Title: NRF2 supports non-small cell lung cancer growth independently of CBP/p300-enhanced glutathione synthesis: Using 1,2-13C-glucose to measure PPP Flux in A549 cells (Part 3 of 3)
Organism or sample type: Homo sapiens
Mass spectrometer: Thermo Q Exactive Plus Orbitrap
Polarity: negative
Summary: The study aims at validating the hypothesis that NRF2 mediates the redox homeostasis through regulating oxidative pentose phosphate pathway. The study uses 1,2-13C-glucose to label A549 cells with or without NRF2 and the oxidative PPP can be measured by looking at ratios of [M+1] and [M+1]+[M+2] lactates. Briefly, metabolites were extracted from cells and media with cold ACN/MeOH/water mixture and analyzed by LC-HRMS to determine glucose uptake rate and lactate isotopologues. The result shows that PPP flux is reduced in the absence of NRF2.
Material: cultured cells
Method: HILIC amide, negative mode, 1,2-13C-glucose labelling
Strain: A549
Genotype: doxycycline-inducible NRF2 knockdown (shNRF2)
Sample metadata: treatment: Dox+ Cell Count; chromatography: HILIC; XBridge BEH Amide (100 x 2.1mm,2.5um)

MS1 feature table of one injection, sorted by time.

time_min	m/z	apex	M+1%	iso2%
4.24	567.006	2.4e6	18	-
4.24	422.009	2.1e6	-	-
4.24	682.034	1.7e6	-	-
4.24	504.012	1.3e6	-	-
4.24	586.015	1.1e6	-	-
4.24	634.994	7.7e5	-	-
4.24	668.019	4.7e5	-	-
4.24	750.022	3.7e5	-	-
4.24	294.982	3.6e5	-	-
4.24	141.068	3.0e6	-	-
4.24	600.031	2.6e6	20	-
4.24	217.032	2.1e6	-	-
4.24	764.037	5.2e5	-	-
4.24	82.002	3.9e5	-	-
4.24	223.030	3.7e5	-	-
4.24	109.985	3.4e5	-	-
4.25	523.001	3.5e6	-	-
4.25	116.971	1.9e6	-	-
4.25	649.009	1.7e6	-	-
4.25	118.968	6.5e5	-	-
4.25	223.010	5.8e5	-	-
4.25	276.992	4.7e6	-	-
4.25	440.998	4.6e6	-	-
4.25	194.988	1.6e6	-	-
4.25	687.008	1.3e6	-	-
4.25	219.042	1.1e6	-	-
4.25	79.450	6.8e5	-	-
4.25	465.051	6.4e5	-	-
4.25	731.012	5.9e5	-	-
4.25	68.781	4.7e5	-	-
4.25	173.033	3.7e5	-	-
4.25	198.074	3.6e5	-	-
4.25	261.053	3.4e5	-	-
4.25	223.125	3.3e5	-	-
4.26	90.046	2.4e6	-	-
4.26	158.033	6.7e5	-	-
4.26	288.008	4.8e5	-	-
4.26	61.338	4.8e5	-	-
4.26	198.038	1.4e6	-	-
4.26	141.027	1.1e6	-	-
4.26	444.047	6.7e5	-	-
4.26	426.983	5.4e5	-	-
4.26	64.452	4.3e5	-	-
4.26	281.073	1.0e6	-	-
4.26	141.003	1.0e6	-	-
4.26	386.993	7.0e5	-	-
4.26	153.027	4.4e5	-	-
4.26	606.008	4.3e5	-	-
4.26	277.995	3.4e5	-	-
4.27	402.037	4.5e6	14	13
4.27	320.034	3.8e6	-	-
4.27	566.043	3.1e6	32	-
4.27	458.063	2.7e6	-	-
4.27	445.079	2.5e6	-	-
4.27	294.057	2.5e6	-	-
4.27	363.077	2.2e6	-	-
4.27	527.082	2.0e6	-	-
4.27	540.066	1.6e6	-	-
4.27	238.031	1.3e6	-	-
4.27	622.070	1.3e6	-	-
4.27	129.004	1.2e6	-	-
4.27	609.086	1.1e6	-	-
4.27	304.853	9.7e5	-	-
4.27	730.050	8.4e5	-	-
4.27	691.089	8.1e5	-	-
4.27	222.913	6.1e5	-	-
4.27	246.060	5.5e5	-	-
4.27	124.000	4.1e6	-	-
4.27	484.040	3.7e6	-	-
4.27	744.066	3.4e6	21	-
4.27	376.060	3.0e6	25	-
4.27	648.047	1.9e6	-	-
4.27	241.080	1.6e6	-	-
4.27	702.027	1.4e6	-	-
4.27	386.784	8.8e5	-	-
4.27	64.452	5.6e5	-	-
4.27	405.087	5.5e5	-	-
4.27	280.042	4.7e5	-	-
4.27	468.705	4.6e5	-	-
4.27	508.985	4.1e5	-	-
4.28	79.450	8.4e5	-	-
4.28	442.002	6.4e5	-	-
4.28	70.450	5.3e5	-	-
4.28	605.005	2.4e6	-	-
4.28	241.092	9.7e5	-	-
4.28	362.045	9.5e5	-	-
4.28	127.046	8.9e5	-	-
4.28	140.998	7.5e5	-	-
4.28	158.938	6.5e5	-	-
4.28	590.989	3.8e5	-	-
4.29	61.227	5.0e6	-	-
4.29	293.012	1.0e6	-	-
4.29	362.982	7.4e5	-	-
4.29	61.338	7.2e5	-	-
4.29	99.005	5.6e5	-	-
4.29	109.985	5.6e5	-	-
4.29	703.029	5.1e5	-	-
4.29	294.068	2.6e6	-	-
4.29	540.080	2.3e6	-	-
4.29	622.082	2.1e6	-	-
4.29	387.047	9.6e5	-	-
4.29	223.127	6.8e5	-	-
4.29	362.056	6.3e5	-	-
4.29	786.086	5.9e5	-	-
4.29	784.031	4.0e5	-	-
4.29	551.449	3.8e5	-	-
4.29	376.072	4.5e6	12	-
4.29	458.076	3.5e6	-	-
4.29	130.061	2.8e6	-	-
4.29	198.049	1.6e6	-	-
4.29	141.007	1.3e6	-	-
4.30	305.195	1.2e6	-	-
4.30	68.781	6.9e5	-	-
4.30	457.019	1.2e6	-	-
4.30	704.083	1.1e6	-	-
4.30	70.450	4.2e5	-	-
4.31	620.023	2.3e6	-	-
4.31	79.450	1.1e6	-	-
4.31	387.272	1.1e6	-	-
4.31	141.004	9.2e5	-	-
4.31	386.993	7.5e5	-	-
4.31	469.355	6.1e5	-	-
4.31	155.031	4.6e5	-	-
4.31	305.042	1.8e6	-	-
4.31	95.980	4.7e5	-	-
4.32	141.020	3.7e6	-	-
4.32	444.985	7.4e5	-	-
4.32	524.005	6.7e5	-	-
4.32	370.011	6.3e5	-	-
4.32	469.064	1.2e6	-	-
4.32	469.057	7.6e5	-	-
4.32	70.450	5.1e5	-	-
4.33	387.053	1.8e6	-	-
4.33	783.027	1.8e6	-	-
4.33	79.450	1.1e6	-	-
4.33	223.031	9.3e5	-	-
4.33	472.038	1.1e6	-	-
4.33	195.050	1.2e6	-	-
4.33	166.995	6.0e5	-	-
4.33	288.008	5.7e5	-	-
4.33	413.005	4.8e5	-	-
4.34	248.999	6.9e5	-	-
4.34	95.980	5.4e5	-	-
4.34	469.001	8.8e5	-	-
4.34	101.023	6.2e5	-	-
4.34	470.050	4.8e5	-	-
4.34	577.011	4.4e5	-	-
4.35	126.954	6.8e5	-	-
4.35	198.049	4.2e5	-	-
4.35	446.063	4.5e6	16	-
4.35	282.057	4.4e6	14	-
4.35	70.338	2.8e6	-	-
4.35	717.044	1.6e6	-	-
4.35	304.851	1.3e6	-	-
4.35	386.780	1.1e6	-	-
4.35	469.057	7.3e5	-	-
4.35	268.041	7.1e5	-	-
4.35	596.054	5.8e5	-	-
4.35	70.450	5.1e5	-	-
4.36	528.067	4.0e6	-	-
4.36	259.091	1.9e6	-	-
4.36	692.073	1.1e6	-	-
4.36	879.045	9.8e5	-	-
4.36	621.025	9.4e5	-	-
4.36	468.701	7.6e5	-	-
4.36	432.048	6.9e5	-	-
4.36	143.023	6.5e5	-	-
4.36	280.979	6.5e5	-	-
4.36	636.044	6.4e5	-	-
4.36	554.040	6.2e5	-	-
4.36	526.988	5.6e5	-	-
4.36	550.615	4.9e5	-	-
4.36	158.938	4.5e5	-	-
4.36	73.028	4.4e5	-	-
4.36	774.076	4.0e5	-	-
4.36	109.985	4.9e5	-	-
4.36	221.004	3.6e5	-	-
4.36	186.038	2.5e6	-	-
4.36	610.070	2.0e6	25	-
4.36	61.226	1.5e6	-	-
4.36	79.450	1.2e6	-	-
4.36	117.018	6.3e5	-	-
4.37	225.024	1.8e6	-	-
4.37	798.045	1.3e6	-	-
4.37	350.045	8.0e5	-	-
4.38	635.041	2.7e6	-	-
4.38	61.338	8.4e5	-	-
4.38	70.337	8.2e5	-	-
4.38	76.256	8.1e5	-	-
4.38	458.063	4.7e5	-	-
4.38	77.893	3.4e5	-	-
4.38	141.027	9.4e5	-	-
4.39	137.759	3.6e5	-	-
4.39	114.935	3.2e5	-	-
4.39	127.005	6.1e5	-	-
4.40	387.273	1.1e6	-	-
4.40	127.046	6.9e5	-	-
4.40	141.034	5.6e5	-	-
4.40	215.065	4.6e5	-	-
4.40	359.999	3.9e5	-	-
4.40	498.056	3.9e6	24	-
4.40	252.046	2.6e6	-	-
4.40	662.063	2.1e6	-	-
4.40	171.046	8.2e5	-	-
4.40	341.109	6.9e5	-	-
4.40	580.059	3.0e6	28	-
4.40	730.051	2.3e6	-	-
4.40	142.011	1.8e6	-	-
4.40	744.066	9.7e5	-	-
4.40	95.981	4.6e5	-	-
4.40	223.005	3.9e5	-	-
4.41	238.031	4.7e6	-	-
4.41	812.053	7.6e5	-	-
4.41	300.992	6.2e5	-	-
4.41	171.038	5.9e5	-	-
4.41	115.002	6.3e5	-	-
4.41	197.006	5.1e5	-	-
4.42	141.027	9.5e5	-	-
4.42	248.980	5.0e5	-	-
4.42	294.983	4.7e5	-	-
4.42	62.895	4.0e5	-	-
4.42	469.358	6.2e5	-	-
4.42	197.057	5.8e5	-	-
4.42	731.053	5.2e5	-	-
4.42	89.042	5.2e5	-	-
4.42	784.028	3.5e5	-	-
4.43	512.071	1.2e6	-	-
4.43	79.450	1.0e6	-	-
4.43	594.075	8.6e5	-	-
4.43	223.127	7.1e5	-	-
4.43	184.058	3.8e6	-	-
4.43	430.068	2.2e6	-	-
4.43	305.195	1.3e6	-	-
4.43	266.062	1.1e6	-	-
4.43	61.338	7.9e5	-	-
4.43	676.079	5.9e5	-	-
4.43	70.450	4.7e5	-	-
4.43	217.033	6.0e5	-	-
4.43	117.258	4.8e5	-	-
4.43	248.967	4.0e5	-	-
4.43	703.028	3.6e5	-	-
4.44	102.055	2.8e6	-	-
4.44	348.065	1.7e6	-	-
4.44	551.449	3.7e5	-	-
4.45	386.993	7.1e5	-	-
4.45	144.023	4.6e5	-	-
4.45	96.757	7.4e5	-	-
4.45	799.047	4.8e5	-	-
4.45	550.609	3.1e5	-	-
4.46	222.912	7.5e5	-	-
4.46	468.701	6.1e5	-	-
4.46	246.041	5.0e5	-	-
4.46	386.780	1.0e6	-	-
4.46	73.028	5.6e5	-	-
4.47	82.002	7.8e5	-	-
4.47	168.988	5.1e5	-	-
4.47	166.043	4.6e5	-	-
4.47	442.001	4.1e5	-	-
4.47	284.086	1.0e6	-	-
4.47	155.032	5.2e5	-	-
4.47	462.109	2.8e6	15	-
4.47	304.851	1.2e6	-	-
4.47	626.114	1.2e6	-	-
4.47	79.450	9.3e5	-	-
4.47	384.150	7.0e5	-	-
4.47	158.938	5.9e5	-	-
4.48	380.105	4.8e6	14	-
4.48	719.084	2.4e6	-	-
4.48	313.113	1.7e6	-	-
4.48	544.112	1.6e6	-	-
4.48	167.043	8.0e5	-	-
4.48	165.040	4.0e5	-	-
4.48	249.047	9.0e5	-	-
4.48	495.056	8.2e5	-	-
4.48	801.087	7.4e5	-	-
4.48	708.118	4.4e5	-	-
4.48	448.093	4.1e5	-	-
4.49	637.081	4.0e6	23	-
4.49	278.026	3.0e6	-	-
4.49	360.029	2.2e6	21	-
4.49	442.032	1.9e6	-	-
4.49	256.044	1.2e6	-	-
4.49	128.034	1.1e6	-	-
4.49	331.050	1.0e6	-	-
4.49	280.033	8.7e5	-	-
4.49	196.022	7.6e5	-	-
4.49	688.041	6.3e5	-	-
4.49	477.119	5.7e5	-	-
4.49	413.053	1.4e6	-	-
4.49	606.038	1.0e6	-	-
4.49	179.055	3.9e5	-	-
4.49	334.050	3.7e5	-	-
4.50	524.035	1.4e6	-	-
4.50	95.980	6.1e5	-	-
4.50	109.985	5.0e5	-	-
4.50	264.010	4.2e5	-	-
4.50	68.781	4.4e5	-	-
4.50	104.034	4.9e6	-	-
4.50	127.005	5.3e5	-	-
4.51	272.086	1.2e6	-	-
4.51	140.853	3.4e5	-	-
4.52	131.045	4.4e6	-	-
4.52	268.041	5.1e6	18	-
4.52	172.022	2.6e6	-	-
4.52	336.029	1.0e6	-	-
4.52	119.034	4.9e5	-	-
4.53	231.059	3.2e6	-	-
4.53	308.031	7.2e5	-	-
4.53	82.002	7.0e5	-	-
4.53	179.037	5.5e5	-	-
4.53	254.026	4.5e5	-	-
4.53	340.074	3.7e5	-	-
4.54	258.071	3.6e6	14	-
4.54	199.033	2.6e6	-	-
4.54	285.082	1.3e6	-	-
4.54	469.057	6.4e5	-	-
4.54	235.031	5.1e5	-	-
4.54	567.007	3.3e5	-	-
4.54	95.024	3.3e5	-	-
4.54	317.034	1.1e6	-	-
4.54	99.005	8.5e5	-	-
4.54	223.128	7.2e5	-	-
4.54	609.049	6.1e5	-	-
4.54	127.047	6.0e5	-	-
4.54	320.997	5.0e5	-	-
4.54	113.034	3.1e6	-	-
4.54	623.064	3.1e6	-	-
4.54	705.068	1.8e6	-	-
4.54	114.018	1.6e6	-	-
4.54	363.040	1.3e6	-	-
4.54	527.046	9.1e5	-	-
4.54	469.360	5.2e5	-	-
4.54	118.968	3.2e5	-	-
4.55	445.043	1.6e6	-	-
4.55	399.037	9.4e5	-	-
4.55	281.037	8.9e5	-	-
4.55	481.040	6.2e5	-	-
4.55	563.044	5.3e5	-	-
4.55	305.196	1.2e6	-	-
4.56	387.274	9.1e5	-	-
4.56	706.071	5.3e5	-	-
4.56	678.053	3.1e6	-	-
4.56	291.016	3.6e5	-	-
4.57	214.048	1.0e6	-	-
4.57	760.057	1.1e6	-	-
4.57	660.047	4.5e6	28	23
4.57	580.050	2.5e6	25	-
4.57	418.028	2.2e6	-	-
4.57	500.031	1.9e6	-	-
4.57	130.041	1.2e6	-	-
4.57	492.065	1.1e6	-	-
4.57	582.034	8.5e5	-	-
4.57	543.064	7.6e5	-	-
4.57	104.061	6.3e5	-	-
4.57	304.053	6.2e5	-	-
4.57	272.089	4.6e5	-	-
4.57	310.090	4.0e5	-	-
4.57	64.228	3.7e5	-	-
4.57	404.066	3.2e5	-	-
4.58	415.041	3.6e6	-	-
4.58	396.046	2.4e6	24	25
4.58	564.028	1.6e6	-	-
4.58	497.094	1.5e6	-	-
4.58	519.076	1.5e6	51	-
4.58	339.070	1.0e6	-	-
4.58	607.061	9.4e5	-	-
4.58	499.050	9.3e5	-	-
4.58	624.064	8.4e5	-	-
4.58	625.067	7.2e5	-	-
4.58	483.027	6.3e5	-	-
4.58	679.058	6.3e5	-	-
4.58	499.100	5.9e5	-	-
4.58	216.040	5.8e5	-	-
4.58	236.015	3.7e6	21	25
4.58	318.018	3.1e6	-	-
4.58	359.045	2.8e6	29	-
4.58	315.081	2.1e6	25	-
4.58	441.048	2.0e6	45	-
4.58	150.058	1.6e6	-	-
4.58	605.054	1.5e6	-	-
4.58	361.052	1.3e6	-	-
4.58	129.038	1.1e6	-	-
4.58	317.088	1.1e6	-	-
4.58	525.058	9.5e5	-	-
4.58	336.047	7.9e5	-	-
4.58	521.082	6.1e5	-	-
4.58	362.055	5.6e5	-	-
4.58	147.042	4.5e5	-	-
4.58	294.982	3.9e5	-	-
4.58	96.968	3.8e5	-	-
4.58	119.034	3.6e5	-	-
4.59	400.021	2.8e6	-	-
4.59	337.063	2.0e6	35	-
4.59	523.051	1.9e6	42	-
4.59	742.050	1.9e6	30	-
4.59	103.058	1.5e6	-	-
4.59	130.041	1.5e6	-	-
4.59	443.054	9.1e5	44	-
4.59	687.057	8.9e5	40	71
4.59	254.044	6.4e5	-	-
